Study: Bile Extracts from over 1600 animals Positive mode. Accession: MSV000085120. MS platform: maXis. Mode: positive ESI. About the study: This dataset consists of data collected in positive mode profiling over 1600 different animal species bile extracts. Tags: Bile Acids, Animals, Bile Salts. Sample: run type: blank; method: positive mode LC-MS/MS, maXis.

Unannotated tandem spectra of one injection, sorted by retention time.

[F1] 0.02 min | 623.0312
strong (>40%)	540.0050, 623.0312
medium (10-40%)	331.9517, 393.9693, 413.9742, 415.9696, 455.9882, 475.9942, 477.9883, 541.0091, 558.0151
weak (<10%)	269.9386, 287.9479, 289.9417, 291.9430, 329.9578, 351.9567, 353.9514, 395.9672, 457.9827, 478.9914, 559.0184

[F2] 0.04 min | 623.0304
strong (>40%)	540.0060, 623.0322
medium (10-40%)	393.9716, 413.9771, 415.9713, 455.9849, 475.9932, 477.9891, 541.0084, 558.0159
weak (<10%)	245.9366, 287.9467, 289.9437, 290.9288, 291.9393, 331.9542, 333.9493, 351.9631, 353.9572, 395.9655, 457.9866, 478.9916

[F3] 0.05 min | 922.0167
strong (>40%)	922.0145
weak (<10%)	224.7616, 301.9465, 302.1604, 479.9579, 668.0674, 789.9951

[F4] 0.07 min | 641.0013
strong (>40%)	602.0200
medium (10-40%)	601.9132, 602.9908, 637.9963

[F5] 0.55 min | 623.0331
strong (>40%)	540.0060, 623.0331
medium (10-40%)	331.9545, 393.9720, 413.9775, 415.9721, 455.9860, 475.9935, 477.9889, 541.0063, 558.0179
weak (<10%)	125.9957, 287.9453, 289.9403, 290.9252, 291.9378, 329.9522, 351.9575, 353.9553, 373.9610, 457.9861, 478.9870

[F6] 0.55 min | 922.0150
strong (>40%)	922.0095
weak (<10%)	527.9886, 622.0103

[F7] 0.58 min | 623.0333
strong (>40%)	540.0057, 623.0319
medium (10-40%)	331.9548, 393.9676, 413.9750, 415.9730, 455.9831, 475.9915, 477.9893, 541.0131, 558.0178
weak (<10%)	287.9488, 289.9458, 291.9372, 292.9259, 311.9491, 351.9551, 353.9535, 395.9714, 457.9811, 478.9963, 559.0250

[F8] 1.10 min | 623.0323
strong (>40%)	477.9903, 540.0069, 623.0327
medium (10-40%)	331.9557, 393.9700, 413.9753, 415.9710, 455.9858, 475.9940, 541.0108, 558.0180
weak (<10%)	125.9939, 269.9387, 287.9435, 289.9454, 290.9286, 351.9601, 373.9634, 395.9659, 457.9856, 478.9825, 559.0219

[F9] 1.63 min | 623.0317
strong (>40%)	540.0054, 623.0325
medium (10-40%)	393.9709, 413.9759, 415.9695, 455.9874, 475.9937, 477.9864, 541.0082, 558.0135
weak (<10%)	204.9765, 269.9361, 289.9409, 290.9257, 331.9502, 333.9492, 351.9565, 353.9549, 373.9606, 395.9657, 457.9813, 478.9843

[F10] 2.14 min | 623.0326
strong (>40%)	477.9861, 540.0081, 623.0333
medium (10-40%)	331.9551, 351.9586, 393.9689, 413.9769, 415.9697, 455.9885, 475.9936, 541.0041, 558.0209
weak (<10%)	287.9468, 289.9440, 290.9284, 333.9520, 352.9439, 353.9544, 391.9797, 416.9598, 457.9845, 478.9824

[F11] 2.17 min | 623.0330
strong (>40%)	540.0048, 623.0289
medium (10-40%)	331.9540, 393.9695, 413.9748, 415.9725, 455.9871, 475.9920, 477.9871, 541.0101, 558.0139
weak (<10%)	125.9934, 269.9391, 287.9445, 289.9455, 309.9498, 333.9471, 351.9616, 353.9503, 373.9639, 457.9807, 478.9899

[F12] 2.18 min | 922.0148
strong (>40%)	922.0118
weak (<10%)	789.8627

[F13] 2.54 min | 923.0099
strong (>40%)	301.0724
medium (10-40%)	302.0789, 923.0051
weak (<10%)	300.9768, 302.0371, 303.0740, 565.9804, 726.9851, 781.8782

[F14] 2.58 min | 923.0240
strong (>40%)	301.0729
medium (10-40%)	302.0765, 923.0236
weak (<10%)	146.0713, 300.9660, 303.0762, 342.1009, 622.0393, 644.0223, 790.0035

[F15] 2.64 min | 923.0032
strong (>40%)	301.0719
medium (10-40%)	302.0769
weak (<10%)	223.8407, 303.0228, 303.0735, 319.0916, 323.0499, 474.9510, 677.9781, 693.0085, 923.0120

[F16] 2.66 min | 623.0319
strong (>40%)	540.0076, 623.0305
medium (10-40%)	331.9548, 393.9695, 413.9771, 415.9704, 455.9880, 475.9928, 477.9868, 541.0066, 558.0162
weak (<10%)	269.9357, 287.9503, 289.9406, 290.9237, 291.9439, 351.9579, 353.9523, 395.9690, 457.9846, 478.9904, 559.0164

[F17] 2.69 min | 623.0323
strong (>40%)	540.0063, 558.0174, 623.0319
medium (10-40%)	331.9532, 393.9692, 413.9780, 415.9742, 455.9881, 475.9908, 477.9894, 541.0117
weak (<10%)	287.9478, 289.9459, 290.9282, 329.9577, 351.9581, 353.9553, 373.9610, 395.9694, 457.9828, 478.9785, 559.0156

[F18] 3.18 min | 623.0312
strong (>40%)	477.9879, 540.0052, 623.0313
medium (10-40%)	331.9529, 351.9577, 393.9674, 413.9754, 415.9738, 455.9859, 475.9922, 541.0086, 558.0152
weak (<10%)	247.9329, 269.9353, 274.9320, 289.9409, 353.9572, 395.9640, 411.9842, 457.9832, 478.9908, 559.0176

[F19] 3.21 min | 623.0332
strong (>40%)	477.9893, 540.0064, 623.0326
medium (10-40%)	331.9515, 393.9690, 413.9746, 415.9710, 455.9875, 475.9942, 541.0070, 558.0156
weak (<10%)	289.9449, 291.9354, 329.9605, 333.9510, 351.9616, 353.9550, 373.9649, 395.9691, 457.9798, 478.9797, 559.0259

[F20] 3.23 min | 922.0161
strong (>40%)	922.0186
weak (<10%)	298.9617, 468.0260

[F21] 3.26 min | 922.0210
strong (>40%)	922.0212
weak (<10%)	282.7841, 301.1274

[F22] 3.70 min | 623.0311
strong (>40%)	477.9910, 540.0060, 623.0324
medium (10-40%)	331.9550, 393.9687, 413.9775, 415.9716, 455.9863, 475.9922, 541.0028, 558.0146
weak (<10%)	245.9382, 269.9391, 289.9454, 291.9348, 309.9494, 333.9500, 351.9616, 353.9530, 395.9719, 457.9775, 478.9951

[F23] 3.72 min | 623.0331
strong (>40%)	540.0047, 623.0294
medium (10-40%)	331.9543, 351.9593, 393.9684, 413.9783, 415.9676, 455.9880, 475.9954, 477.9877, 541.0041, 558.0166
weak (<10%)	287.9490, 289.9404, 290.9315, 291.9402, 329.9548, 353.9557, 373.9648, 457.9835, 478.9881, 559.0133

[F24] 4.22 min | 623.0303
strong (>40%)	477.9893, 540.0051, 623.0314
medium (10-40%)	331.9543, 393.9705, 413.9771, 415.9751, 455.9858, 475.9944, 541.0076, 558.0162
weak (<10%)	125.9955, 204.9733, 269.9388, 289.9431, 290.9252, 311.9471, 329.9586, 351.9572, 457.9810, 478.9810, 539.8818

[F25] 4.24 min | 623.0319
strong (>40%)	477.9886, 540.0057, 558.0162, 623.0335
medium (10-40%)	331.9470, 393.9687, 413.9758, 415.9696, 455.9881, 475.9934, 541.0035
weak (<10%)	269.9416, 287.9441, 289.9428, 290.9229, 329.9602, 333.9464, 351.9605, 391.9766, 457.9800, 478.9769, 559.0171

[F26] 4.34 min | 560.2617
strong (>40%)	560.2612
weak (<10%)	314.9063, 422.0848, 439.9629, 467.0895

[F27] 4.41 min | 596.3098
strong (>40%)	148.0047, 524.2754, 542.2921, 560.3020
medium (10-40%)	391.2978, 409.3085, 525.2827, 543.2943, 578.3134, 596.3172
weak (<10%)	150.0034, 173.9821, 204.0364, 398.2771, 399.2672, 417.2766, 427.3128, 435.2843, 544.2799, 561.2858, 562.2992, 579.3014

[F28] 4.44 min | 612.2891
strong (>40%)	612.2845
weak (<10%)	112.0910, 256.0169, 538.2166, 539.2648, 556.2405, 557.2846, 558.2504, 578.2888, 594.1584, 594.2902, 595.2339, 596.2742

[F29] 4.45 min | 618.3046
strong (>40%)	540.0068, 618.3069
medium (10-40%)	393.9704, 413.9730, 415.9742, 455.9865, 475.9989, 477.9925, 558.0145
weak (<10%)	269.9341, 287.9468, 289.9435, 291.9319, 329.9633, 331.9527, 351.9591, 352.9347, 353.9538, 373.9611, 395.9670, 457.9578, 539.9028

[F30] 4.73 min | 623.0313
strong (>40%)	540.0071, 623.0333
medium (10-40%)	331.9513, 393.9691, 413.9747, 415.9730, 455.9880, 475.9899, 477.9893, 558.0150
weak (<10%)	287.9495, 289.9448, 290.9250, 291.9390, 333.9489, 351.9598, 373.9579, 395.9599, 457.9858, 478.9730, 541.0061, 559.0182

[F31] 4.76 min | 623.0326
strong (>40%)	477.9879, 540.0076, 623.0320
medium (10-40%)	331.9509, 351.9652, 393.9705, 413.9739, 415.9707, 455.9886, 475.9923, 541.0067, 558.0150
weak (<10%)	248.9779, 287.9441, 289.9403, 290.9245, 329.9633, 333.9521, 352.9378, 353.9591, 457.9810, 478.9956

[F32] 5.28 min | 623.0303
strong (>40%)	540.0045, 623.0331
medium (10-40%)	331.9538, 393.9697, 413.9756, 415.9728, 455.9864, 475.9962, 477.9891, 541.0115, 558.0166
weak (<10%)	287.9477, 289.9460, 290.9268, 333.9442, 349.9665, 351.9641, 353.9513, 373.9628, 395.9612, 478.9778, 559.0179

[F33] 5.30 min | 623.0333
strong (>40%)	477.9882, 540.0075, 623.0329
medium (10-40%)	331.9524, 393.9671, 413.9757, 415.9736, 455.9861, 475.9955, 541.0116, 558.0115
weak (<10%)	204.9748, 289.9462, 291.9321, 349.9600, 351.9505, 352.9448, 391.9736, 395.9688, 457.9845, 478.9803, 559.0181

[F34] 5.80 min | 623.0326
strong (>40%)	540.0065, 623.0350
medium (10-40%)	331.9525, 393.9681, 413.9784, 415.9700, 455.9909, 475.9929, 477.9890, 541.0057, 558.0158
weak (<10%)	204.9772, 245.9379, 289.9454, 291.9419, 333.9528, 351.9583, 373.9689, 395.9645, 457.9784, 478.9859, 559.0137

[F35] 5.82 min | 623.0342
strong (>40%)	540.0062, 623.0309
medium (10-40%)	331.9568, 393.9675, 413.9757, 415.9719, 455.9886, 475.9954, 477.9887, 541.0062, 558.0178
weak (<10%)	125.9952, 287.9465, 289.9414, 290.9277, 291.9348, 333.9475, 351.9634, 373.9652, 457.9784, 478.9901, 602.0206

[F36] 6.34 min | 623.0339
strong (>40%)	540.0071, 623.0322
medium (10-40%)	331.9550, 393.9673, 413.9720, 415.9752, 455.9900, 475.9940, 477.9874, 541.0096, 558.0168
weak (<10%)	289.9427, 291.9399, 351.9591, 352.9514, 353.9532, 371.9691, 391.9676, 414.9730, 457.9826, 478.9941, 559.0260

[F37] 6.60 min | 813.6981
strong (>40%)	184.0742
medium (10-40%)	135.0060, 185.0788
weak (<10%)	185.0555, 208.0615, 384.8899

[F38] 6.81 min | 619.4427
strong (>40%)	477.9831, 540.0061
medium (10-40%)	331.9551, 393.9734, 413.9662, 415.9664, 455.9797, 475.9849, 558.0122, 619.4393
weak (<10%)	125.9951, 204.9722, 287.9500, 289.9427, 290.9308, 351.9604, 373.9610, 391.9829, 477.8937, 478.9734, 541.0002, 559.0244

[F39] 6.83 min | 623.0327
strong (>40%)	477.9894, 540.0031, 623.0287
medium (10-40%)	331.9519, 351.9517, 393.9685, 413.9733, 415.9705, 455.9872, 475.9873, 541.0003, 558.0150
weak (<10%)	245.9408, 247.9340, 269.9426, 289.9414, 290.9288, 329.9615, 353.9552, 373.9627, 395.9691, 457.9892

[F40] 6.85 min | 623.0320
strong (>40%)	540.0043, 623.0349
medium (10-40%)	393.9666, 413.9747, 415.9716, 455.9804, 475.9915, 477.9856, 541.0146, 558.0186
weak (<10%)	125.9922, 269.9377, 287.9505, 289.9443, 290.9290, 331.9462, 333.9569, 351.9629, 353.9606, 457.9807, 478.9832, 540.9503

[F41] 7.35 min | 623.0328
strong (>40%)	477.9923, 540.0052, 623.0322
medium (10-40%)	331.9552, 393.9682, 413.9744, 415.9734, 455.9874, 475.9949, 541.0114, 558.0186
weak (<10%)	247.9307, 269.9362, 287.9526, 289.9390, 292.9233, 333.9530, 351.9632, 373.9619, 395.9651, 457.9814, 478.9861

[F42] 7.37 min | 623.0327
strong (>40%)	477.9876, 540.0058, 623.0337
medium (10-40%)	331.9513, 351.9580, 393.9727, 413.9757, 415.9706, 455.9897, 475.9890, 541.0114, 558.0136
weak (<10%)	125.9951, 269.9366, 274.9341, 289.9426, 290.9315, 292.9213, 353.9615, 391.9854, 457.9735, 476.9870

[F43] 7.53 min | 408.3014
strong (>40%)	184.0728
medium (10-40%)	124.9986, 250.1760, 264.2653, 265.2617
weak (<10%)	137.0088, 164.1043, 206.1547, 227.9288, 244.1263, 250.1410, 264.2072, 266.1805

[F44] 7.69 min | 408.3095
strong (>40%)	184.0732
medium (10-40%)	125.0009, 264.2754
weak (<10%)	96.9191, 178.1161, 185.0881, 243.1568, 250.1689, 265.2656

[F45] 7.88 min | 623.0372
strong (>40%)	540.0060, 623.0339
medium (10-40%)	393.9698, 413.9769, 415.9758, 455.9809, 457.9809, 475.9957, 477.9850, 541.0074, 558.0207
weak (<10%)	125.9970, 204.9740, 287.9484, 289.9449, 311.9479, 331.9536, 333.9478, 351.9565, 353.9490, 475.9426, 478.9892

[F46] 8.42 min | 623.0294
strong (>40%)	540.0049, 623.0307
medium (10-40%)	331.9486, 351.9577, 393.9770, 413.9791, 415.9679, 455.9884, 457.9830, 475.9956, 477.9917, 541.0089, 558.0156
weak (<10%)	125.9942, 208.9669, 245.9369, 269.9324, 287.9396, 289.9390, 290.9315, 349.9626, 395.9622

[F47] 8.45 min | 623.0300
strong (>40%)	540.0033, 623.0311
medium (10-40%)	331.9536, 393.9773, 413.9763, 415.9739, 455.9835, 475.9900, 477.9923, 541.0167, 558.0137
weak (<10%)	200.9505, 269.9362, 289.9437, 329.9565, 351.9629, 373.9642, 395.9649, 457.9701, 477.8296, 477.9138, 540.9835

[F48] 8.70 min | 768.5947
strong (>40%)	184.0754
medium (10-40%)	200.9586, 226.9503
weak (<10%)	135.0063, 140.0585, 158.9616, 176.0625, 184.0030, 185.0738, 186.0607, 216.9173, 226.9058, 230.0402, 232.8866, 362.9158, 392.8845, 396.8696, 430.8453, 432.8925

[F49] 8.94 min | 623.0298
strong (>40%)	540.0042, 623.0361
medium (10-40%)	158.9660, 216.9212, 226.9523, 287.9342, 289.9364, 290.9402, 329.9539, 331.9585, 333.9557, 351.9567, 352.9459, 393.9737, 413.9785, 415.9744, 455.9883, 475.9943, 477.9818, 558.0207, 559.0184
weak (<10%)	311.9503

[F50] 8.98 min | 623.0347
strong (>40%)	393.9687, 477.9962, 540.0140, 623.0332
medium (10-40%)	158.9698, 216.9251, 218.9149, 226.9521, 287.9401, 289.9410, 329.9580, 331.9536, 336.9441, 340.3560, 413.9814, 415.9669, 455.9864, 457.9857, 475.9989, 541.0167, 557.9302, 558.0207

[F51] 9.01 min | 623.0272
strong (>40%)	226.9484, 540.0047, 623.0344
medium (10-40%)	158.9615, 216.9191, 218.9220, 269.9433, 311.2952, 331.9637, 351.9502, 352.8908, 354.9473, 393.9612, 413.9742, 415.9635, 455.9757, 475.9947, 477.9890, 541.0139, 557.9672, 558.0133
weak (<10%)	371.9672

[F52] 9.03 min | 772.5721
strong (>40%)	226.9530
medium (10-40%)	158.9657, 184.0793, 200.9560, 216.9207, 336.9236, 362.9167, 404.9134, 432.8786
weak (<10%)	128.9743, 135.0011, 200.9275, 226.8973, 231.1603, 260.9266, 362.8350, 363.9075, 368.8994, 376.8801, 378.7977, 430.8958, 566.8896

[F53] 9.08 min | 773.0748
strong (>40%)	226.9534
medium (10-40%)	184.0762, 200.9542, 336.9285, 362.9245, 404.9154, 430.9123
weak (<10%)	158.9646, 216.9291, 218.9206, 294.9330, 295.9572, 334.7767, 362.8617, 363.9415, 431.8256, 436.8838, 472.9034, 492.9767, 498.7963, 504.7680

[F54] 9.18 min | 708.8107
strong (>40%)	200.9540
medium (10-40%)	158.9676, 200.9160, 226.9527
weak (<10%)	132.9879, 135.0060, 161.1396, 174.9580, 216.9121, 227.9389, 230.0447, 232.9203, 268.9411, 312.8133, 336.9253, 373.1928, 392.9138, 422.8487, 428.9308, 528.9979

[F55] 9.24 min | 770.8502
strong (>40%)	226.9501
medium (10-40%)	184.0720, 362.9180
weak (<10%)	135.0079, 158.9596, 162.0591, 185.0844, 186.0747, 194.9434, 200.9457, 216.9323, 218.9232, 294.9291, 298.0168, 362.8583, 392.8560, 398.8358, 430.9204, 464.9177, 496.8253, 767.5980, 768.6669

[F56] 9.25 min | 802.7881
strong (>40%)	226.9508
medium (10-40%)	158.9652, 200.9528, 216.9277, 336.9326
weak (<10%)	227.9584, 243.9403, 260.9421, 270.9751, 294.9438, 362.9325, 378.8278, 420.8930, 471.0146, 474.9696, 495.6535, 564.9731, 579.8019, 621.1038

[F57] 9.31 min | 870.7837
strong (>40%)	226.9512
medium (10-40%)	158.9665, 200.9539, 270.9686, 294.9324, 326.8965, 362.9195
weak (<10%)	140.0737, 216.9232, 226.9944, 227.9446, 253.0240, 255.9553, 328.8801, 336.9308, 362.8497, 408.9461, 460.8719, 462.8885, 481.7935, 636.7624

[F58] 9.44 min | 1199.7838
strong (>40%)	1199.7874
weak (<10%)	158.9696, 226.9539, 336.9284, 362.9185, 420.8716, 484.9455, 488.8923, 724.7153, 724.8101, 1197.7316, 1197.7792

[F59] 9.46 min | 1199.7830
strong (>40%)	1199.7812
medium (10-40%)	226.9541
weak (<10%)	158.9596, 200.9526, 216.9201, 219.1711, 243.9392, 362.9174, 420.8855, 422.8267, 430.9146, 532.8654, 566.9070, 592.8216, 616.7868, 634.8747, 692.8654, 694.8256, 835.6501, 1197.8087

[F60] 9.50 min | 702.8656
strong (>40%)	226.9513
medium (10-40%)	158.9646, 362.9295
weak (<10%)	158.9324, 200.9556, 216.9251, 227.9350, 227.9560, 240.9636, 294.9053, 294.9332, 430.9114, 645.3454
